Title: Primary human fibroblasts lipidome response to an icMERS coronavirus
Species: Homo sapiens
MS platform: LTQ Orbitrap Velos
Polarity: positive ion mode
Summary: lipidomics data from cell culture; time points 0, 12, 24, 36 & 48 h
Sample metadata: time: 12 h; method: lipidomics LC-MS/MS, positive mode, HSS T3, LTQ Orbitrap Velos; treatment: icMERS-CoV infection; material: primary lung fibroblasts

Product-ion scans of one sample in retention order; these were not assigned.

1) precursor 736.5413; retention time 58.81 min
| m/z | rel. int. |
|---|---|
| 183.9983 | 999 |
| 185.0053 | 218 |
| 186.0894 | 42 |
| 294.2982 | 172 |
| 295.3297 | 188 |
| 296.2654 | 36 |
| 297.2938 | 22 |
| 448.4134 | 12 |
| 607.5971 | 33 |
| 663.5325 | 321 |

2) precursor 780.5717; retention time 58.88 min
| m/z | rel. int. |
|---|---|
| 146.9822 | 68 |
| 184.0737 | 999 |
| 387.2899 | 383 |
| 388.2932 | 732 |
| 389.2966 | 492 |
| 390.3082 | 61 |
| 392.2924 | 80 |
| 393.2961 | 132 |
| 597.4855 | 92 |
| 639.5732 | 137 |

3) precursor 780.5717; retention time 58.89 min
| m/z | rel. int. |
|---|---|
| 387.3546 | 261 |
| 388.3605 | 459 |
| 389.3633 | 275 |
| 392.3812 | 810 |
| 393.3636 | 999 |
| 394.3424 | 463 |
| 639.6977 | 754 |
| 721.6986 | 199 |
| 761.7241 | 120 |
| 762.7283 | 297 |

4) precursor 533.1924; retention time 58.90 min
| m/z | rel. int. |
|---|---|
| 221.1740 | 300 |
| 295.2158 | 174 |
| 369.3854 | 179 |
| 445.5301 | 128 |
| 459.5513 | 128 |
| 473.5497 | 126 |
| 514.5384 | 223 |
| 515.6801 | 999 |
| 516.5699 | 338 |
| 524.8861 | 115 |

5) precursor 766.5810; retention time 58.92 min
| m/z | rel. int. |
|---|---|
| 184.0356 | 79 |
| 377.4226 | 56 |
| 378.3217 | 999 |
| 389.3205 | 445 |
| 390.3427 | 156 |
| 625.6385 | 310 |
| 668.6033 | 85 |
| 707.6458 | 100 |
| 723.6719 | 49 |
| 748.7057 | 153 |

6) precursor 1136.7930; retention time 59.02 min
| m/z | rel. int. |
|---|---|
| 630.7557 | 174 |
| 631.7847 | 261 |
| 632.8427 | 343 |
| 649.8365 | 48 |
| 794.8748 | 88 |
| 812.8424 | 36 |
| 954.9544 | 49 |
| 956.9749 | 186 |
| 974.8704 | 93 |
| 1118.9088 | 999 |

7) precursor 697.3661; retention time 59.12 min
| m/z | rel. int. |
|---|---|
| 165.1591 | 10 |
| 209.1005 | 16 |
| 305.3444 | 182 |
| 323.3460 | 999 |
| 340.0609 | 277 |
| 573.6389 | 33 |
| 599.6577 | 24 |
| 678.0935 | 22 |
| 679.4214 | 89 |
| 680.4201 | 521 |

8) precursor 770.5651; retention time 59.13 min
| m/z | rel. int. |
|---|---|
| 93.0698 | 20 |
| 95.0855 | 34 |
| 109.1014 | 25 |
| 125.0001 | 26 |
| 146.9822 | 25 |
| 184.0739 | 999 |
| 205.1957 | 25 |
| 332.2957 | 27 |
| 341.3060 | 238 |
| 629.5517 | 384 |

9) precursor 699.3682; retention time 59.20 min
| m/z | rel. int. |
|---|---|
| 223.2381 | 33 |
| 323.3413 | 780 |
| 324.3470 | 281 |
| 340.0886 | 94 |
| 341.1021 | 123 |
| 342.1828 | 222 |
| 601.7200 | 26 |
| 680.8535 | 45 |
| 682.2857 | 999 |
| 683.0685 | 26 |

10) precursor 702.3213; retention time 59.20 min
| m/z | rel. int. |
|---|---|
| 95.0855 | 36 |
| 121.1011 | 25 |
| 265.2526 | 28 |
| 266.2848 | 89 |
| 311.2585 | 142 |
| 313.2742 | 120 |
| 339.2897 | 999 |
| 364.2617 | 142 |
| 392.2907 | 27 |
| 702.3221 | 137 |

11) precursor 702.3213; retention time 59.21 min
| m/z | rel. int. |
|---|---|
| 266.2774 | 20 |
| 311.2448 | 31 |
| 313.2930 | 21 |
| 339.3026 | 254 |
| 364.2517 | 999 |
| 365.0430 | 11 |
| 390.2959 | 117 |
| 392.2781 | 161 |
| 684.5858 | 161 |
| 685.3986 | 12 |

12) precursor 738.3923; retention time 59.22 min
| m/z | rel. int. |
|---|---|
| 120.9664 | 67 |
| 146.9816 | 182 |
| 164.0084 | 137 |
| 184.0736 | 999 |
| 185.0770 | 347 |
| 186.0780 | 322 |
| 187.0808 | 84 |
| 293.2853 | 74 |
| 361.2756 | 153 |
| 695.5027 | 174 |

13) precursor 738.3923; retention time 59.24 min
| m/z | rel. int. |
|---|---|
| 184.0395 | 115 |
| 186.1305 | 80 |
| 361.4071 | 205 |
| 378.3404 | 999 |
| 614.7184 | 282 |
| 663.5547 | 91 |
| 679.6931 | 191 |
| 695.6510 | 490 |
| 720.7874 | 148 |
| 721.7932 | 113 |

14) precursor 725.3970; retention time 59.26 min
| m/z | rel. int. |
|---|---|
| 364.2972 | 323 |
| 365.2784 | 174 |
| 578.6927 | 116 |
| 600.5909 | 999 |
| 601.6099 | 283 |
| 627.6365 | 404 |
| 666.5696 | 576 |
| 681.5741 | 689 |
| 682.5608 | 411 |
| 707.6370 | 224 |

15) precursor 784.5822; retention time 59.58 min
| m/z | rel. int. |
|---|---|
| 184.0268 | 679 |
| 599.5938 | 44 |
| 600.6292 | 207 |
| 601.6416 | 104 |
| 622.7452 | 82 |
| 643.7089 | 344 |
| 723.6671 | 94 |
| 724.6417 | 999 |
| 725.6224 | 597 |
| 741.6144 | 243 |

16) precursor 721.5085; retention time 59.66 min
| m/z | rel. int. |
|---|---|
| 95.0854 | 31 |
| 109.1013 | 27 |
| 123.1166 | 18 |
| 124.9997 | 17 |
| 184.0738 | 410 |
| 185.0775 | 89 |
| 186.0778 | 37 |
| 371.0475 | 999 |
| 408.4214 | 17 |
| 580.5393 | 124 |

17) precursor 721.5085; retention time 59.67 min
| m/z | rel. int. |
|---|---|
| 184.0580 | 101 |
| 185.0098 | 24 |
| 371.0595 | 999 |
| 372.0093 | 10 |
| 579.5698 | 41 |
| 580.6191 | 470 |
| 597.6417 | 16 |
| 606.7524 | 15 |
| 703.7285 | 13 |
| 704.7877 | 11 |

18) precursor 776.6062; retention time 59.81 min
| m/z | rel. int. |
|---|---|
| 120.9660 | 19 |
| 124.9999 | 15 |
| 164.0089 | 42 |
| 184.0738 | 999 |
| 185.0773 | 227 |
| 186.0779 | 81 |
| 613.5557 | 20 |
| 635.5358 | 41 |
| 652.5291 | 13 |
| 733.5127 | 120 |

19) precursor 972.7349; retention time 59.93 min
| m/z | rel. int. |
|---|---|
| 494.0496 | 18 |
| 612.7481 | 30 |
| 630.7461 | 716 |
| 631.8322 | 22 |
| 648.6976 | 91 |
| 790.7368 | 33 |
| 792.7772 | 40 |
| 810.1154 | 17 |
| 810.8556 | 19 |
| 954.8666 | 999 |

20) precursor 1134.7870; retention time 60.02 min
| m/z | rel. int. |
|---|---|
| 612.6228 | 60 |
| 630.7214 | 589 |
| 648.7707 | 135 |
| 792.8007 | 83 |
| 954.8577 | 61 |
| 971.0828 | 193 |
| 971.8295 | 999 |
| 972.8748 | 537 |
| 973.8950 | 116 |
| 1116.8770 | 712 |

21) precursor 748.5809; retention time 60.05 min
| m/z | rel. int. |
|---|---|
| 184.0166 | 288 |
| 364.3320 | 10 |
| 605.7156 | 94 |
| 606.8177 | 234 |
| 607.6700 | 999 |

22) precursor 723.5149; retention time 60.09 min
| m/z | rel. int. |
|---|---|
| 109.1014 | 49 |
| 146.9821 | 999 |
| 184.0737 | 510 |
| 185.0778 | 126 |
| 186.0776 | 69 |
| 340.0057 | 164 |
| 577.5197 | 350 |
| 598.5554 | 144 |
| 599.5004 | 301 |
| 603.5325 | 48 |

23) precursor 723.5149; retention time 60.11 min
| m/z | rel. int. |
|---|---|
| 184.0959 | 51 |
| 340.1255 | 43 |
| 577.6406 | 76 |
| 598.7553 | 162 |
| 599.6279 | 999 |
| 625.7062 | 107 |
| 664.5935 | 133 |
| 678.6909 | 50 |
| 705.8868 | 87 |
| 706.5207 | 203 |

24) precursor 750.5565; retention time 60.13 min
| m/z | rel. int. |
|---|---|
| 184.0317 | 999 |
| 184.9991 | 221 |
| 364.3062 | 182 |
| 390.3952 | 260 |
| 607.6224 | 175 |
| 609.7200 | 483 |
| 625.6753 | 242 |
| 626.6519 | 432 |
| 707.7403 | 203 |
| 732.7915 | 117 |

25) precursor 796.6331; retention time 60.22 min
| m/z | rel. int. |
|---|---|
| 184.0602 | 419 |
| 185.0442 | 26 |
| 613.6778 | 119 |
| 655.7295 | 999 |
| 737.6210 | 581 |

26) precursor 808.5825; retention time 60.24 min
| m/z | rel. int. |
|---|---|
| 184.0475 | 95 |
| 603.7782 | 11 |
| 624.6892 | 14 |
| 625.6967 | 224 |
| 628.7737 | 12 |
| 667.7280 | 13 |
| 748.8692 | 205 |
| 749.6749 | 999 |
| 750.6401 | 13 |
| 765.7087 | 12 |

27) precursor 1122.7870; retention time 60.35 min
| m/z | rel. int. |
|---|---|
| 600.8139 | 59 |
| 618.7050 | 617 |
| 636.7712 | 79 |
| 780.7375 | 88 |
| 798.7695 | 25 |
| 942.8069 | 218 |
| 959.8768 | 26 |
| 960.8364 | 90 |
| 1062.7101 | 35 |
| 1104.9177 | 999 |

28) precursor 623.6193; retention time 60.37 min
| m/z | rel. int. |
|---|---|
| 297.3640 | 35 |
| 355.1090 | 47 |
| 369.1371 | 39 |
| 565.6360 | 999 |
| 566.6747 | 23 |
| 567.5014 | 132 |
| 604.7283 | 37 |
| 605.7657 | 295 |
| 606.8157 | 104 |
| 615.2735 | 36 |

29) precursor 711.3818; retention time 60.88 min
| m/z | rel. int. |
|---|---|
| 337.3942 | 999 |
| 340.0696 | 255 |
| 564.6638 | 99 |
| 565.6964 | 32 |
| 586.6771 | 75 |
| 587.7236 | 63 |
| 613.8233 | 19 |
| 666.6983 | 33 |
| 692.8429 | 47 |
| 694.3620 | 501 |

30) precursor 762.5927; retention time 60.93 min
| m/z | rel. int. |
|---|---|
| 125.0000 | 29 |
| 184.0738 | 999 |
| 185.0773 | 167 |
| 186.0780 | 55 |
| 294.3159 | 243 |
| 762.5853 | 39 |

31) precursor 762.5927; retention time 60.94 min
| m/z | rel. int. |
|---|---|
| 184.0346 | 999 |
| 185.0274 | 190 |
| 186.0396 | 54 |
| 294.3387 | 150 |
| 577.6376 | 26 |
| 621.6837 | 44 |
| 663.6843 | 13 |
| 744.8298 | 17 |

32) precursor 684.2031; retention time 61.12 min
| m/z | rel. int. |
|---|---|
| 149.0454 | 348 |
| 221.0852 | 484 |
| 225.0438 | 346 |
| 239.0958 | 187 |
| 285.0106 | 226 |
| 299.0629 | 161 |
| 341.0189 | 937 |
| 355.0713 | 765 |
| 359.0296 | 999 |
| 429.0900 | 444 |

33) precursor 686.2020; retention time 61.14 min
| m/z | rel. int. |
|---|---|
| 149.0451 | 626 |
| 221.0848 | 729 |
| 341.0181 | 846 |
| 343.0164 | 948 |
| 355.0709 | 780 |
| 357.0684 | 791 |
| 359.0292 | 999 |
| 360.0296 | 604 |
| 361.0270 | 946 |
| 431.0881 | 598 |

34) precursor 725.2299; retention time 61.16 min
| m/z | rel. int. |
|---|---|
| 361.3341 | 143 |
| 364.4402 | 611 |
| 365.3715 | 155 |
| 600.7619 | 918 |
| 601.7310 | 826 |
| 627.7045 | 943 |
| 666.6047 | 999 |
| 681.7426 | 228 |
| 706.7182 | 164 |
| 707.7214 | 213 |

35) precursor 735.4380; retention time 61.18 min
| m/z | rel. int. |
|---|---|
| 183.9699 | 999 |
| 185.0378 | 162 |
| 321.9723 | 171 |
| 323.0069 | 89 |
| 362.3633 | 246 |
| 379.3593 | 256 |
| 380.3617 | 755 |
| 611.6875 | 75 |
| 718.7279 | 119 |
| 719.4248 | 367 |

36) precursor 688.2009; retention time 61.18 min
| m/z | rel. int. |
|---|---|
| 149.0451 | 528 |
| 221.0848 | 416 |
| 342.0187 | 390 |
| 343.0162 | 846 |
| 344.0163 | 393 |
| 357.0682 | 692 |
| 359.0321 | 376 |
| 360.0296 | 437 |
| 361.0267 | 999 |
| 362.0273 | 439 |

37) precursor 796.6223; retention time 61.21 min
| m/z | rel. int. |
|---|---|
| 184.0536 | 999 |
| 510.4326 | 14 |
| 613.6910 | 52 |
| 614.7932 | 14 |
| 615.7671 | 30 |
| 633.8912 | 10 |
| 655.7337 | 114 |
| 736.6926 | 46 |
| 737.6700 | 197 |

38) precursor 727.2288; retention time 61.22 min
| m/z | rel. int. |
|---|---|
| 414.4359 | 107 |
| 433.3960 | 86 |
| 602.7351 | 134 |
| 666.6294 | 101 |
| 667.7135 | 327 |
| 668.6425 | 151 |
| 683.5496 | 999 |
| 684.6279 | 548 |
| 708.9720 | 121 |
| 709.7880 | 92 |

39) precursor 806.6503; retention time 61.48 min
| m/z | rel. int. |
|---|---|
| 146.9819 | 9 |
| 184.0737 | 139 |
| 386.2773 | 9 |
| 389.3059 | 19 |
| 392.2942 | 8 |
| 415.3210 | 40 |
| 417.3365 | 16 |
| 443.3520 | 9 |
| 623.4993 | 7 |
| 806.6491 | 999 |

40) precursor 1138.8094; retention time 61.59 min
| m/z | rel. int. |
|---|---|
| 632.8384 | 132 |
| 633.7964 | 271 |
| 634.7789 | 279 |
| 651.8041 | 30 |
| 652.7911 | 40 |
| 796.9606 | 46 |
| 958.9105 | 162 |
| 976.0946 | 33 |
| 976.9224 | 78 |
| 1120.9503 | 999 |

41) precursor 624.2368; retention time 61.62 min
| m/z | rel. int. |
|---|---|
| 149.0453 | 312 |
| 207.0329 | 88 |
| 221.0851 | 999 |
| 225.0437 | 495 |
| 239.0957 | 406 |
| 281.0519 | 231 |
| 295.1039 | 642 |
| 299.0626 | 223 |
| 355.0711 | 87 |
| 369.1229 | 289 |

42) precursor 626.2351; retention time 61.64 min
| m/z | rel. int. |
|---|---|
| 149.0453 | 542 |
| 221.0850 | 999 |
| 222.0854 | 305 |
| 223.0816 | 412 |
| 225.0436 | 705 |
| 226.0436 | 219 |
| 227.0397 | 290 |
| 239.0956 | 414 |
| 295.1038 | 289 |
| 297.1013 | 226 |

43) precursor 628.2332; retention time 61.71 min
| m/z | rel. int. |
|---|---|
| 221.0658 | 248 |
| 222.0769 | 156 |
| 223.0837 | 320 |
| 297.1002 | 351 |
| 341.3657 | 589 |
| 342.3399 | 141 |
| 371.1536 | 364 |
| 372.2014 | 188 |
| 373.1644 | 283 |
| 611.2322 | 999 |

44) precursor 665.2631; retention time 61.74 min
| m/z | rel. int. |
|---|---|
| 342.3324 | 114 |
| 343.3669 | 168 |
| 553.4536 | 132 |
| 566.6685 | 119 |
| 608.4944 | 436 |
| 609.5164 | 999 |
| 630.6567 | 113 |
| 646.8013 | 143 |
| 647.7614 | 302 |
| 648.7015 | 541 |

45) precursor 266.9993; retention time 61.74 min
| m/z | rel. int. |
|---|---|
| 223.9787 | 249 |
| 224.9794 | 999 |

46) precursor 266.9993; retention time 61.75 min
| m/z | rel. int. |
|---|---|
| 137.0428 | 89 |
| 155.1760 | 56 |
| 165.1745 | 60 |
| 169.1250 | 160 |
| 211.2249 | 212 |
| 231.1886 | 75 |
| 235.2663 | 75 |
| 238.9664 | 166 |
| 249.2654 | 999 |
| 254.9793 | 53 |

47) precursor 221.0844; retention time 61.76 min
| m/z | rel. int. |
|---|---|
| 73.0213 | 999 |
| 90.9337 | 371 |
| 161.1998 | 264 |
| 163.1403 | 523 |
| 165.1489 | 589 |
| 175.2164 | 242 |
| 193.1368 | 194 |
| 203.1382 | 784 |
| 205.1947 | 237 |
| 207.0498 | 362 |

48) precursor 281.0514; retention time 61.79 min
| m/z | rel. int. |
|---|---|
| 164.1724 | 79 |
| 167.0819 | 119 |
| 207.0164 | 64 |
| 211.0981 | 66 |
| 221.2649 | 91 |
| 222.9894 | 69 |
| 231.0466 | 106 |
| 253.3056 | 72 |
| 263.1758 | 999 |
| 267.1939 | 78 |

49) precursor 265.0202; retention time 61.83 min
| m/z | rel. int. |
|---|---|
| 108.0269 | 5 |
| 121.1010 | 8 |
| 133.1417 | 7 |
| 135.1166 | 7 |
| 222.9773 | 420 |
| 223.9786 | 311 |
| 224.9794 | 38 |
| 247.2433 | 10 |
| 248.9888 | 21 |
| 265.0206 | 999 |

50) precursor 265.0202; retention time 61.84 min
| m/z | rel. int. |
|---|---|
| 125.1431 | 99 |
| 127.0983 | 59 |
| 132.1495 | 146 |
| 133.1638 | 225 |
| 149.1368 | 69 |
| 151.1592 | 127 |
| 205.0312 | 58 |
| 206.1742 | 122 |
| 223.1626 | 120 |
| 247.2934 | 999 |

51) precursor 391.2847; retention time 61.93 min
| m/z | rel. int. |
|---|---|
| 113.0807 | 234 |
| 149.0137 | 999 |
| 167.0400 | 206 |
| 261.0644 | 135 |
| 279.1770 | 894 |

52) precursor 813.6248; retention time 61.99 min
| m/z | rel. int. |
|---|---|
| 183.9975 | 999 |
| 184.9631 | 104 |
| 628.6683 | 66 |
| 629.6895 | 132 |
| 630.7112 | 37 |
| 752.7737 | 133 |
| 753.6819 | 841 |
| 754.6617 | 227 |
| 794.7812 | 44 |
| 795.7921 | 61 |

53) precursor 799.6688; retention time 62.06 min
| m/z | rel. int. |
|---|---|
| 184.0154 | 999 |
| 185.0160 | 49 |
| 186.0209 | 18 |
| 657.5969 | 36 |
| 658.7158 | 170 |
| 675.7274 | 13 |
| 739.6346 | 46 |
| 740.6311 | 25 |
| 780.9341 | 12 |
| 781.8364 | 166 |

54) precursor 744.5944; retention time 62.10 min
| m/z | rel. int. |
|---|---|
| 184.0233 | 999 |
| 184.7844 | 15 |
| 406.4557 | 13 |
| 480.4623 | 21 |
| 504.4908 | 66 |
| 603.6731 | 291 |
| 683.8341 | 18 |
| 684.6807 | 152 |
| 685.6561 | 79 |
| 726.7326 | 28 |

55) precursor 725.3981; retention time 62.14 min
| m/z | rel. int. |
|---|---|
| 333.3716 | 271 |
| 340.0530 | 198 |
| 350.8115 | 48 |
| 351.4243 | 999 |
| 706.0468 | 16 |
| 707.0659 | 28 |
| 708.3443 | 400 |

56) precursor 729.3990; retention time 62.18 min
| m/z | rel. int. |
|---|---|
| 194.2059 | 225 |
| 342.1227 | 198 |
| 343.0804 | 256 |
| 351.4082 | 246 |
| 353.3975 | 990 |
| 669.6191 | 408 |
| 670.5040 | 429 |
| 711.7059 | 623 |
| 712.5494 | 999 |
| 719.9595 | 271 |

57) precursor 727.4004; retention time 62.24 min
| m/z | rel. int. |
|---|---|
| 153.1154 | 73 |
| 333.3934 | 435 |
| 340.1255 | 232 |
| 341.1818 | 178 |
| 342.0472 | 344 |
| 351.3677 | 999 |
| 353.4127 | 688 |
| 581.6800 | 61 |
| 709.2248 | 91 |
| 710.3779 | 938 |

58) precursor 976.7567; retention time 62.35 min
| m/z | rel. int. |
|---|---|
| 632.8242 | 75 |
| 633.8824 | 177 |
| 634.8091 | 324 |
| 651.6606 | 28 |
| 652.6785 | 48 |
| 796.9274 | 40 |
| 810.8300 | 34 |
| 917.9703 | 42 |
| 958.2415 | 42 |
| 958.9131 | 999 |

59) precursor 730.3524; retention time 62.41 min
| m/z | rel. int. |
|---|---|
| 184.0408 | 90 |
| 339.3167 | 233 |
| 340.3278 | 212 |
| 364.3860 | 16 |
| 365.3655 | 15 |
| 392.3447 | 999 |
| 393.3392 | 787 |
| 671.8198 | 19 |
| 712.7128 | 84 |
| 713.6906 | 238 |

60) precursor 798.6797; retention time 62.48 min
| m/z | rel. int. |
|---|---|
| 184.0028 | 862 |
| 184.9994 | 150 |
| 186.0074 | 63 |
| 618.7322 | 286 |
| 657.7272 | 818 |
| 738.7012 | 104 |
| 739.7303 | 221 |
| 755.7744 | 100 |
| 780.7723 | 999 |
| 781.5682 | 64 |

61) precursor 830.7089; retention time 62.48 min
| m/z | rel. int. |
|---|---|
| 146.9821 | 139 |
| 164.0082 | 39 |
| 184.0736 | 999 |
| 300.2879 | 45 |
| 647.4986 | 161 |
| 650.6462 | 102 |
| 689.5696 | 44 |
| 771.5161 | 56 |
| 787.5530 | 44 |
| 815.7711 | 29 |

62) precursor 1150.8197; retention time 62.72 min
| m/z | rel. int. |
|---|---|
| 501.6122 | 396 |
| 538.6689 | 574 |
| 548.4672 | 455 |
| 588.3139 | 372 |
| 653.7965 | 530 |
| 788.6093 | 450 |
| 811.0752 | 999 |
| 995.7108 | 427 |
| 1091.3925 | 381 |
| 1133.1161 | 608 |

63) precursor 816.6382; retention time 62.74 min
| m/z | rel. int. |
|---|---|
| 184.0567 | 999 |
| 185.0600 | 248 |
| 186.0525 | 107 |
| 631.7735 | 189 |
| 633.8262 | 43 |
| 675.7333 | 28 |
| 757.6240 | 402 |
| 773.6614 | 64 |
| 798.9749 | 76 |
| 799.8246 | 36 |

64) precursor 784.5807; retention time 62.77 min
| m/z | rel. int. |
|---|---|
| 184.0009 | 97 |
| 392.3640 | 41 |
| 393.3635 | 51 |
| 394.3575 | 20 |
| 579.6710 | 25 |
| 601.6525 | 180 |
| 643.7113 | 50 |
| 724.6877 | 112 |
| 725.6359 | 999 |
| 766.7896 | 19 |

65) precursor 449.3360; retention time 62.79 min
| m/z | rel. int. |
|---|---|
| 97.1008 | 541 |
| 109.1016 | 502 |
| 111.1173 | 435 |
| 113.0481 | 321 |
| 149.0232 | 864 |
| 150.0271 | 999 |
| 181.8789 | 301 |
| 304.0771 | 309 |
| 331.2549 | 340 |
| 338.3853 | 312 |

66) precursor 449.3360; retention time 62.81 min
| m/z | rel. int. |
|---|---|
| 85.0664 | 278 |
| 141.0777 | 980 |
| 142.0326 | 612 |
| 148.9639 | 159 |
| 289.3283 | 316 |
| 290.2541 | 688 |
| 291.2165 | 999 |
| 308.3004 | 292 |
| 309.3304 | 190 |
| 413.3924 | 224 |

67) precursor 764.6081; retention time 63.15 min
| m/z | rel. int. |
|---|---|
| 184.0131 | 999 |
| 185.0036 | 301 |
| 186.0017 | 123 |
| 294.3683 | 26 |
| 378.4263 | 19 |
| 579.5871 | 69 |
| 623.6293 | 33 |
| 639.6978 | 43 |
| 640.6866 | 56 |
| 746.8848 | 38 |

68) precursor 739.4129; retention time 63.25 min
| m/z | rel. int. |
|---|---|
| 263.3041 | 13 |
| 291.3248 | 11 |
| 340.0412 | 262 |
| 365.3774 | 999 |
| 614.4526 | 16 |
| 615.6443 | 28 |
| 679.7681 | 20 |
| 680.6568 | 17 |
| 720.6726 | 36 |
| 722.2885 | 460 |

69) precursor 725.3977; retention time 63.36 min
| m/z | rel. int. |
|---|---|
| 333.3536 | 217 |
| 351.3192 | 729 |
| 364.3020 | 237 |
| 600.5973 | 223 |
| 601.6051 | 999 |
| 627.6456 | 305 |
| 666.5671 | 811 |
| 669.5508 | 243 |
| 707.6726 | 384 |
| 708.5186 | 297 |

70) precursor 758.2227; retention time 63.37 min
| m/z | rel. int. |
|---|---|
| 149.0453 | 714 |
| 184.0739 | 391 |
| 221.0850 | 521 |
| 225.0437 | 360 |
| 281.0518 | 999 |
| 299.0625 | 949 |
| 341.0186 | 687 |
| 355.0710 | 565 |
| 359.0293 | 740 |
| 415.0378 | 686 |

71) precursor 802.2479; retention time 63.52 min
| m/z | rel. int. |
|---|---|
| 184.0396 | 999 |
| 185.0584 | 90 |
| 617.7243 | 31 |
| 660.0465 | 103 |
| 660.7648 | 587 |
| 661.7778 | 218 |
| 677.8057 | 35 |
| 759.7501 | 62 |
| 783.8500 | 82 |
| 784.8104 | 73 |

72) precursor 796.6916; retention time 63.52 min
| m/z | rel. int. |
|---|---|
| 184.0740 | 306 |
| 252.2697 | 108 |
| 264.2693 | 999 |
| 265.2724 | 734 |
| 266.2755 | 92 |
| 282.2800 | 107 |
| 283.2833 | 75 |
| 615.6291 | 104 |
| 617.6442 | 94 |
| 633.6392 | 95 |

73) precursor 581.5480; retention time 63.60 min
| m/z | rel. int. |
|---|---|
| 239.2633 | 148 |
| 240.2359 | 85 |
| 257.2338 | 62 |
| 267.2570 | 118 |
| 268.2692 | 82 |
| 296.3487 | 49 |
| 313.3249 | 622 |
| 562.9146 | 87 |
| 563.6831 | 999 |
| 564.6980 | 50 |

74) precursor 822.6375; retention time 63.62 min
| m/z | rel. int. |
|---|---|
| 184.0428 | 999 |
| 554.5071 | 56 |
| 639.7401 | 58 |
| 641.7999 | 128 |
| 642.8966 | 135 |
| 660.8918 | 47 |
| 681.7345 | 82 |
| 762.6928 | 98 |
| 763.7459 | 445 |
| 779.8217 | 76 |

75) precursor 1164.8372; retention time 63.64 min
| m/z | rel. int. |
|---|---|
| 433.6710 | 538 |
| 590.6518 | 533 |
| 870.9426 | 698 |
| 880.9685 | 477 |
| 898.3341 | 999 |
| 924.0519 | 526 |
| 936.6790 | 753 |
| 1091.6398 | 583 |
| 1102.0491 | 518 |
| 1147.0634 | 979 |

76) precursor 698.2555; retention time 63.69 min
| m/z | rel. int. |
|---|---|
| 149.0453 | 530 |
| 207.0330 | 126 |
| 221.0851 | 999 |
| 225.0436 | 738 |
| 239.0956 | 415 |
| 281.0518 | 382 |
| 295.1039 | 361 |
| 299.0626 | 359 |
| 355.0711 | 104 |
| 369.1229 | 164 |

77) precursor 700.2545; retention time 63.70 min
| m/z | rel. int. |
|---|---|
| 149.0453 | 659 |
| 221.0850 | 999 |
| 222.0856 | 284 |
| 223.0816 | 310 |
| 225.0436 | 752 |
| 227.0398 | 236 |
| 239.0956 | 432 |
| 281.0518 | 306 |
| 295.1038 | 265 |
| 299.0625 | 295 |

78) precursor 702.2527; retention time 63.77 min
| m/z | rel. int. |
|---|---|
| 221.0900 | 513 |
| 223.0963 | 535 |
| 295.1418 | 384 |
| 296.1474 | 320 |
| 297.1453 | 804 |
| 370.1942 | 343 |
| 371.1859 | 969 |
| 372.2040 | 429 |
| 373.1864 | 403 |
| 685.3412 | 999 |

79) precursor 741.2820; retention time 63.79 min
| m/z | rel. int. |
|---|---|
| 397.8933 | 339 |
| 512.6840 | 267 |
| 600.8381 | 596 |
| 638.4070 | 500 |
| 678.8547 | 222 |
| 681.3971 | 999 |
| 682.5124 | 953 |
| 685.7027 | 230 |
| 722.8320 | 484 |
| 723.8179 | 607 |

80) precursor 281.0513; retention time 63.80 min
| m/z | rel. int. |
|---|---|
| 139.1035 | 99 |
| 207.1647 | 103 |
| 221.1684 | 131 |
| 245.2825 | 87 |
| 262.2062 | 151 |
| 263.2430 | 999 |
| 264.2090 | 138 |
| 265.0639 | 99 |
| 267.0227 | 87 |
| 269.0083 | 123 |

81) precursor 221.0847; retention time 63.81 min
| m/z | rel. int. |
|---|---|
| 109.1337 | 54 |
| 131.1427 | 168 |
| 133.0885 | 112 |
| 161.1731 | 179 |
| 162.0542 | 58 |
| 193.1596 | 207 |
| 202.1991 | 76 |
| 203.1927 | 999 |
| 205.0634 | 76 |
| 209.0917 | 188 |

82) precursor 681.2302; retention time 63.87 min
| m/z | rel. int. |
|---|---|
| 383.3956 | 477 |
| 407.3810 | 199 |
| 410.4944 | 123 |
| 575.6833 | 210 |
| 593.5410 | 161 |
| 620.7155 | 127 |
| 623.7383 | 206 |
| 625.6857 | 574 |
| 662.8147 | 999 |
| 663.7971 | 648 |

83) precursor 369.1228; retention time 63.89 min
| m/z | rel. int. |
|---|---|
| 147.0659 | 149 |
| 149.0452 | 999 |
| 167.0557 | 174 |
| 225.0437 | 43 |
| 281.0516 | 480 |
| 299.0623 | 466 |
| 369.1226 | 31 |

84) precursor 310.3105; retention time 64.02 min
| m/z | rel. int. |
|---|---|
| 209.0536 | 112 |
| 232.1927 | 64 |
| 237.2242 | 116 |
| 240.2152 | 82 |
| 250.0855 | 92 |
| 265.2717 | 85 |
| 274.2956 | 129 |
| 275.2441 | 75 |
| 292.2804 | 999 |
| 293.2717 | 416 |

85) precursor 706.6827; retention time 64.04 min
| m/z | rel. int. |
|---|---|
| 184.0199 | 999 |
| 565.6857 | 113 |
| 579.4529 | 194 |
| 580.4871 | 589 |
| 581.5376 | 116 |
| 601.6060 | 128 |
| 630.7921 | 168 |
| 648.8170 | 109 |
| 688.7907 | 351 |
| 689.8062 | 111 |

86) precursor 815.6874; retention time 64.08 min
| m/z | rel. int. |
|---|---|
| 184.0412 | 999 |
| 185.0259 | 245 |
| 186.0124 | 76 |
| 652.8204 | 17 |
| 653.7905 | 85 |
| 674.7456 | 50 |
| 797.8100 | 249 |

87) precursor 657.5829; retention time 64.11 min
| m/z | rel. int. |
|---|---|
| 201.1644 | 117 |
| 252.2694 | 121 |
| 262.2536 | 220 |
| 263.2571 | 122 |
| 264.2691 | 999 |
| 265.2724 | 508 |
| 282.2799 | 210 |
| 313.2532 | 580 |
| 387.2899 | 149 |
| 657.5787 | 468 |

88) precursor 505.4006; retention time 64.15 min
| m/z | rel. int. |
|---|---|
| 151.1138 | 88 |
| 403.4054 | 131 |
| 435.4474 | 88 |
| 445.5083 | 90 |
| 449.4923 | 69 |
| 469.3838 | 155 |
| 486.3259 | 78 |
| 487.5146 | 999 |
| 488.5447 | 193 |
| 496.8493 | 294 |

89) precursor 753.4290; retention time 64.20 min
| m/z | rel. int. |
|---|---|
| 249.2684 | 12 |
| 263.3180 | 18 |
| 265.3020 | 13 |
| 339.9917 | 222 |
| 361.3890 | 349 |
| 379.3903 | 999 |
| 734.6835 | 15 |
| 736.2778 | 270 |

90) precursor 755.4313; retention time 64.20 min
| m/z | rel. int. |
|---|---|
| 340.1172 | 183 |
| 341.1387 | 69 |
| 342.0855 | 104 |
| 361.4232 | 227 |
| 379.4296 | 999 |
| 380.4326 | 590 |
| 381.4239 | 791 |
| 695.6902 | 70 |
| 736.9626 | 59 |
| 738.3840 | 640 |

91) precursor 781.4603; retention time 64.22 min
| m/z | rel. int. |
|---|---|
| 120.9662 | 199 |
| 146.9821 | 420 |
| 164.0086 | 321 |
| 184.0737 | 999 |
| 404.3072 | 123 |
| 413.3117 | 164 |
| 597.4833 | 133 |
| 598.5407 | 145 |
| 737.5446 | 175 |
| 738.5521 | 113 |

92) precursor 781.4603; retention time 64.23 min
| m/z | rel. int. |
|---|---|
| 389.3254 | 313 |
| 392.3491 | 808 |
| 393.4046 | 282 |
| 420.4545 | 236 |
| 721.6047 | 999 |
| 722.6745 | 538 |
| 737.7081 | 703 |
| 738.7356 | 339 |
| 762.8314 | 192 |
| 763.7576 | 221 |

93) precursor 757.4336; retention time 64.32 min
| m/z | rel. int. |
|---|---|
| 184.0444 | 106 |
| 342.1496 | 119 |
| 381.4442 | 417 |
| 383.4626 | 116 |
| 672.8580 | 80 |
| 697.5608 | 999 |
| 698.5944 | 380 |
| 738.7444 | 126 |
| 739.8254 | 262 |
| 740.6006 | 183 |

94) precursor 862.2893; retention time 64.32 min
| m/z | rel. int. |
|---|---|
| 146.9822 | 105 |
| 184.0738 | 266 |
| 223.0644 | 35 |
| 237.0799 | 999 |
| 311.0987 | 52 |
| 483.9474 | 87 |
| 678.6193 | 123 |
| 679.5533 | 84 |
| 679.6460 | 33 |
| 802.6154 | 40 |

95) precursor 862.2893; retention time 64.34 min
| m/z | rel. int. |
|---|---|
| 237.0219 | 999 |
| 311.0909 | 153 |
| 355.1335 | 107 |
| 371.0452 | 71 |
| 385.1087 | 59 |
| 483.9548 | 109 |
| 678.7517 | 75 |
| 679.7427 | 203 |
| 802.7155 | 662 |
| 803.6685 | 906 |

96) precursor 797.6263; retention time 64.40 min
| m/z | rel. int. |
|---|---|
| 184.0114 | 999 |
| 185.0208 | 36 |
| 615.6970 | 54 |
| 657.6733 | 130 |
| 738.7052 | 85 |
| 739.6601 | 265 |
| 755.7821 | 21 |
| 779.9123 | 28 |
| 780.8741 | 44 |
| 781.7511 | 23 |

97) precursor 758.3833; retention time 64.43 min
| m/z | rel. int. |
|---|---|
| 184.0739 | 999 |
| 185.0779 | 57 |
| 414.3846 | 46 |
| 557.1437 | 56 |
| 630.0769 | 53 |
| 758.3907 | 306 |

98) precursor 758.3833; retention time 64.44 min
| m/z | rel. int. |
|---|---|
| 184.0239 | 999 |
| 185.0282 | 99 |
| 364.2466 | 85 |
| 392.3448 | 149 |
| 420.4268 | 153 |
| 421.4855 | 95 |
| 504.2352 | 136 |
| 699.6448 | 91 |
| 740.7924 | 164 |
| 741.7193 | 233 |

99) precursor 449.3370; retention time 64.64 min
| m/z | rel. int. |
|---|---|
| 85.1040 | 278 |
| 99.0779 | 234 |
| 141.1343 | 476 |
| 142.1489 | 516 |
| 290.1922 | 438 |
| 291.2336 | 480 |
| 308.2861 | 130 |
| 309.2938 | 225 |
| 431.4442 | 999 |
| 432.9977 | 178 |

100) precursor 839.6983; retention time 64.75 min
| m/z | rel. int. |
|---|---|
| 184.0302 | 999 |
| 654.7064 | 41 |
| 656.8298 | 29 |
| 659.8784 | 41 |
| 762.7183 | 119 |
| 779.7610 | 63 |
| 780.7462 | 331 |
| 792.7654 | 225 |
| 821.8163 | 284 |
| 822.7821 | 36 |

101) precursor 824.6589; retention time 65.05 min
| m/z | rel. int. |
|---|---|
| 184.0042 | 999 |
| 292.3467 | 78 |
| 293.2737 | 64 |
| 641.6780 | 137 |
| 643.7642 | 81 |
| 644.7568 | 161 |
| 662.8507 | 62 |
| 683.6965 | 500 |
| 765.6644 | 623 |
| 781.6824 | 857 |

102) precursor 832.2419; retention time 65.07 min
| m/z | rel. int. |
|---|---|
| 149.0452 | 313 |
| 221.0849 | 443 |
| 225.0435 | 193 |
| 281.0517 | 398 |
| 285.0102 | 236 |
| 299.0624 | 382 |
| 341.0184 | 210 |
| 355.0708 | 999 |
| 359.0291 | 221 |
| 415.0376 | 237 |

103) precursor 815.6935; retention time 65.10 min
| m/z | rel. int. |
|---|---|
| 184.0169 | 999 |
| 184.9896 | 191 |
| 186.0174 | 54 |
| 796.9244 | 16 |
| 797.8415 | 217 |

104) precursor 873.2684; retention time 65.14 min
| m/z | rel. int. |
|---|---|
| 183.9858 | 204 |
| 506.4803 | 153 |
| 599.6051 | 124 |
| 687.7155 | 618 |
| 810.8849 | 124 |
| 813.0035 | 155 |
| 813.7853 | 999 |
| 814.7366 | 396 |
| 854.8679 | 555 |
| 855.7332 | 215 |

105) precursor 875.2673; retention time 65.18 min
| m/z | rel. int. |
|---|---|
| 184.0870 | 212 |
| 637.5906 | 230 |
| 689.9167 | 208 |
| 690.8233 | 210 |
| 733.7660 | 999 |
| 734.8152 | 298 |
| 816.0601 | 264 |
| 816.7532 | 326 |
| 831.7126 | 813 |
| 832.6823 | 234 |

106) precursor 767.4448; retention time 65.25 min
| m/z | rel. int. |
|---|---|
| 340.0091 | 203 |
| 375.3886 | 397 |
| 393.4176 | 999 |
| 625.6403 | 59 |
| 626.5963 | 116 |
| 707.6823 | 141 |
| 708.6744 | 58 |
| 748.8676 | 65 |
| 749.7877 | 152 |
| 750.4952 | 230 |

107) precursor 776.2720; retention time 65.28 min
| m/z | rel. int. |
|---|---|
| 149.0452 | 715 |
| 184.0738 | 526 |
| 221.0849 | 999 |
| 222.0851 | 424 |
| 223.0816 | 645 |
| 225.0437 | 695 |
| 226.0439 | 286 |
| 227.0399 | 448 |
| 239.0954 | 402 |
| 283.0485 | 284 |

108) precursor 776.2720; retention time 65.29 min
| m/z | rel. int. |
|---|---|
| 221.0690 | 673 |
| 223.0793 | 503 |
| 295.1468 | 472 |
| 296.1437 | 406 |
| 297.1372 | 623 |
| 369.1757 | 384 |
| 370.1720 | 430 |
| 371.1810 | 999 |
| 652.8576 | 502 |
| 759.2407 | 669 |

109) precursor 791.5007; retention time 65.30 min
| m/z | rel. int. |
|---|---|
| 95.0854 | 16 |
| 97.1010 | 12 |
| 109.1015 | 13 |
| 125.0000 | 33 |
| 184.0739 | 999 |
| 185.0774 | 243 |
| 186.0781 | 127 |
| 322.0146 | 27 |

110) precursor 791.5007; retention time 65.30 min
| m/z | rel. int. |
|---|---|
| 184.0078 | 999 |
| 185.0245 | 259 |
| 186.0103 | 104 |
| 321.9963 | 152 |
| 417.4954 | 445 |
| 435.4957 | 743 |
| 605.7742 | 81 |
| 606.6976 | 245 |
| 772.8342 | 114 |
| 773.9929 | 110 |

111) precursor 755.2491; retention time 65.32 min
| m/z | rel. int. |
|---|---|
| 124.9373 | 181 |
| 146.9819 | 999 |
| 184.0733 | 794 |
| 315.6861 | 132 |
| 460.2362 | 134 |
| 465.8680 | 134 |
| 549.4878 | 312 |
| 571.4681 | 504 |
| 621.8738 | 133 |
| 737.7365 | 140 |

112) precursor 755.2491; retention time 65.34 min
| m/z | rel. int. |
|---|---|
| 392.3441 | 110 |
| 571.6534 | 180 |
| 572.7361 | 94 |
| 614.7120 | 162 |
| 624.8611 | 88 |
| 630.8417 | 96 |
| 695.6289 | 999 |
| 696.6271 | 445 |
| 737.0551 | 246 |
| 737.8773 | 205 |

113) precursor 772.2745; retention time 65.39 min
| m/z | rel. int. |
|---|---|
| 149.0452 | 481 |
| 207.0328 | 108 |
| 221.0848 | 999 |
| 225.0434 | 657 |
| 239.0954 | 406 |
| 281.0516 | 347 |
| 295.1035 | 258 |
| 299.0623 | 333 |
| 355.0706 | 109 |
| 369.1225 | 110 |

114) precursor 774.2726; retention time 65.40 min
| m/z | rel. int. |
|---|---|
| 149.0451 | 622 |
| 221.0848 | 999 |
| 222.0853 | 256 |
| 223.0814 | 252 |
| 225.0435 | 695 |
| 227.0394 | 191 |
| 239.0954 | 415 |
| 281.0515 | 306 |
| 295.1033 | 199 |
| 299.0624 | 282 |

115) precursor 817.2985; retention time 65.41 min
| m/z | rel. int. |
|---|---|
| 184.0038 | 999 |
| 185.0029 | 257 |
| 186.0653 | 120 |
| 501.9984 | 19 |
| 561.5375 | 21 |
| 675.8809 | 19 |
| 757.6377 | 127 |
| 758.7203 | 74 |
| 798.8771 | 191 |
| 799.8602 | 82 |

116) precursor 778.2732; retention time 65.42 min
| m/z | rel. int. |
|---|---|
| 124.9996 | 24 |
| 146.9820 | 216 |
| 184.0738 | 814 |
| 185.0773 | 110 |
| 186.0794 | 14 |
| 613.6110 | 43 |
| 631.6201 | 22 |
| 652.6000 | 68 |
| 653.6046 | 999 |
| 654.6113 | 201 |

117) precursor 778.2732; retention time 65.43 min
| m/z | rel. int. |
|---|---|
| 223.0728 | 143 |
| 297.1343 | 155 |
| 298.1260 | 113 |
| 371.1840 | 192 |
| 372.1530 | 138 |
| 373.2610 | 149 |
| 392.3346 | 96 |
| 653.7507 | 999 |
| 654.7648 | 401 |
| 761.1772 | 233 |

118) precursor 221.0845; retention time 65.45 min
| m/z | rel. int. |
|---|---|
| 116.9936 | 249 |
| 137.0860 | 229 |
| 151.0924 | 150 |
| 163.0255 | 120 |
| 164.9307 | 233 |
| 177.1530 | 264 |
| 178.9854 | 169 |
| 193.1325 | 357 |
| 203.2469 | 999 |
| 211.0990 | 123 |
